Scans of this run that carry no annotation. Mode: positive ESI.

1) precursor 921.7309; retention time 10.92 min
81.0703 | 2 / 95.0856 | 1 / 108.0545 | 2 / 160.0855 | 3 / 245.1511 | 15 / 246.1549 | 4 / 311.2938 | 6 / 312.2983 | 4 / 327.2274 | 2 / 381.2783 | 2 / 523.2105 | 2 / 525.2221 | 2 / 551.2053 | 100 / 569.2134 | 6 / 572.2004 | 1 / 583.2269 | 2 / 585.2118 | 6 / 586.2198 | 3 / 595.1950 | 20 / 601.2379 | 5 / 627.2168 | 5 / 645.2289 | 9

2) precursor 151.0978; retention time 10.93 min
56.0501 | 3 / 64.0134 | 4 / 67.0297 | 14 / 68.0331 | 7 / 68.0501 | 10 / 69.0453 | 11 / 82.0656 | 5 / 83.0609 | 8 / 84.0562 | 8 / 93.0452 | 3 / 95.0608 | 5 / 97.0765 | 5 / 109.0765 | 16 / 110.0716 | 47 / 111.0794 | 80 / 112.0829 | 3 / 122.0715 | 4 / 123.0919 | 3 / 124.0870 | 18 / 134.0712 | 12 / 135.0919 | 5 / 151.0977 | 100

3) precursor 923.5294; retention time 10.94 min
245.1517 | 2 / 523.2116 | 3 / 525.2261 | 3 / 528.2130 | 2 / 547.2333 | 2 / 551.2052 | 100 / 552.2083 | 22 / 554.1904 | 2 / 567.1977 | 1 / 569.2163 | 7 / 570.2211 | 2 / 572.2040 | 1 / 585.2110 | 5 / 586.2142 | 3 / 595.1949 | 22 / 596.1996 | 4 / 601.2398 | 5 / 613.2021 | 1 / 627.2193 | 4 / 645.2324 | 8 / 646.2352 | 2

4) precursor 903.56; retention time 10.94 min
69.0705 | 7 / 474.1972 | 5 / 499.2126 | 17 / 500.2171 | 25 / 501.2272 | 11 / 502.2374 | 5 / 517.2229 | 14 / 518.2267 | 24 / 519.2314 | 9 / 528.2116 | 6 / 529.2228 | 15 / 530.2265 | 25 / 531.2343 | 12 / 545.2183 | 55 / 546.2216 | 100 / 547.2246 | 34 / 556.2062 | 7 / 573.2133 | 14 / 574.2161 | 28 / 575.2187 | 10 / 606.2415 | 11 / 607.2458 | 6

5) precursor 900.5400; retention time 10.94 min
69.0705 | 4 / 83.0860 | 3 / 471.2181 | 3 / 473.1935 | 4 / 499.2128 | 24 / 501.2361 | 4 / 516.2157 | 3 / 517.2235 | 30 / 518.2298 | 3 / 527.2079 | 5 / 529.2234 | 23 / 535.2350 | 6 / 545.2183 | 100 / 555.2027 | 7 / 561.2126 | 10 / 562.2187 | 5 / 563.2282 | 5 / 573.2130 | 28 / 577.2446 | 3 / 593.2394 | 3 / 605.2393 | 13 / 621.2342 | 3

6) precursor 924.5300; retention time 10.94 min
111.0922 | 2 / 523.2108 | 5 / 524.2164 | 2 / 525.2252 | 3 / 551.2056 | 100 / 552.2086 | 61 / 553.2119 | 7 / 554.1915 | 2 / 569.2170 | 6 / 570.2188 | 3 / 572.2027 | 2 / 585.2098 | 4 / 586.2158 | 5 / 587.2194 | 2 / 595.1948 | 19 / 596.1981 | 12 / 601.2403 | 5 / 602.2473 | 3 / 627.2214 | 4 / 628.2227 | 2 / 645.2296 | 8 / 646.2323 | 4

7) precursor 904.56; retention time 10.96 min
485.2345 | 11 / 499.2129 | 14 / 500.2161 | 25 / 501.2214 | 25 / 503.2451 | 9 / 515.2480 | 12 / 517.2217 | 14 / 518.2266 | 25 / 519.2303 | 21 / 529.2204 | 15 / 530.2260 | 25 / 531.2357 | 51 / 532.2418 | 21 / 545.2179 | 36 / 546.2215 | 100 / 547.2244 | 92 / 548.2271 | 21 / 559.2339 | 15 / 574.2159 | 24 / 575.2189 | 28 / 606.2413 | 11 / 607.2457 | 13

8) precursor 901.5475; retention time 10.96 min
69.0705 | 4 / 473.1935 | 5 / 499.2126 | 24 / 500.2139 | 4 / 501.2364 | 4 / 516.2155 | 3 / 517.2236 | 24 / 518.2267 | 8 / 527.2076 | 6 / 529.2234 | 25 / 530.2283 | 6 / 535.2347 | 6 / 545.2183 | 100 / 546.2216 | 23 / 555.2023 | 8 / 561.2137 | 3 / 562.2180 | 3 / 563.2280 | 5 / 573.2128 | 27 / 574.2153 | 7 / 605.2387 | 12 / 606.2419 | 3

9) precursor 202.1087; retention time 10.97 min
68.0501 | 2 / 79.0295 | 5 / 81.0703 | 2 / 93.0451 | 6 / 95.0607 | 3 / 95.0858 | 2 / 102.0917 | 4 / 105.0702 | 2 / 109.1013 | 2 / 114.9566 | 4 / 119.0606 | 3 / 120.0558 | 17 / 121.0639 | 5 / 132.9666 | 2 / 134.0714 | 4 / 145.1011 | 3 / 159.1169 | 2 / 161.0821 | 100 / 162.0882 | 6 / 175.0979 | 4 / 179.0925 | 5 / 202.1087 | 16

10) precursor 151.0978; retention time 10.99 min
56.0501 | 3 / 58.0658 | 2 / 67.0297 | 12 / 68.0330 | 6 / 68.0501 | 11 / 69.0453 | 12 / 82.0656 | 6 / 83.0609 | 9 / 84.0561 | 7 / 95.0607 | 4 / 97.0764 | 6 / 107.0605 | 3 / 109.0765 | 14 / 110.0716 | 46 / 111.0794 | 76 / 112.0829 | 3 / 122.0715 | 5 / 123.0920 | 3 / 124.0871 | 16 / 134.0713 | 11 / 135.0918 | 6 / 151.0977 | 100

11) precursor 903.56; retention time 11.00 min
485.2346 | 12 / 499.2129 | 16 / 500.2171 | 28 / 501.2279 | 11 / 503.2466 | 11 / 515.2476 | 12 / 517.2226 | 15 / 518.2269 | 24 / 519.2318 | 8 / 529.2225 | 15 / 530.2269 | 26 / 531.2380 | 38 / 532.2443 | 8 / 545.2181 | 55 / 546.2217 | 100 / 547.2244 | 36 / 556.2054 | 8 / 559.2344 | 15 / 573.2132 | 14 / 574.2165 | 28 / 575.2179 | 10 / 606.2426 | 12

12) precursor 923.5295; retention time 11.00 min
522.2017 | 1 / 523.2118 | 4 / 525.2299 | 3 / 528.2141 | 2 / 547.2368 | 2 / 551.2055 | 100 / 552.2080 | 22 / 567.2004 | 2 / 569.2188 | 6 / 570.2180 | 2 / 572.2039 | 2 / 583.2316 | 2 / 585.2104 | 6 / 586.2192 | 4 / 595.1951 | 22 / 596.1991 | 5 / 601.2422 | 5 / 613.2043 | 2 / 627.2195 | 4 / 645.2343 | 9 / 646.2342 | 2

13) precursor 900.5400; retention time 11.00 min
69.0705 | 4 / 473.1926 | 4 / 499.2128 | 22 / 500.1808 | 3 / 501.2392 | 4 / 515.2073 | 3 / 516.2154 | 3 / 517.2235 | 33 / 518.2291 | 4 / 527.2078 | 5 / 529.2236 | 24 / 535.2349 | 6 / 545.2184 | 100 / 555.2022 | 8 / 561.2127 | 12 / 562.2183 | 6 / 563.2285 | 5 / 573.2131 | 28 / 577.2444 | 3 / 593.2402 | 4 / 605.2391 | 13 / 621.2335 | 3

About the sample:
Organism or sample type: Euphorbiaceae
Acquired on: Q-Exactive Plus
Preparation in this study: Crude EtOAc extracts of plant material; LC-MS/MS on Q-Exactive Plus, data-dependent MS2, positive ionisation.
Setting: New Caledonia
Material: plant crude extract
Extract: ethyl acetate
Method: Q-Exactive Plus, ddMS2, positive mode
Project: New Caledonian Euphorbiaceae part2
MassIVE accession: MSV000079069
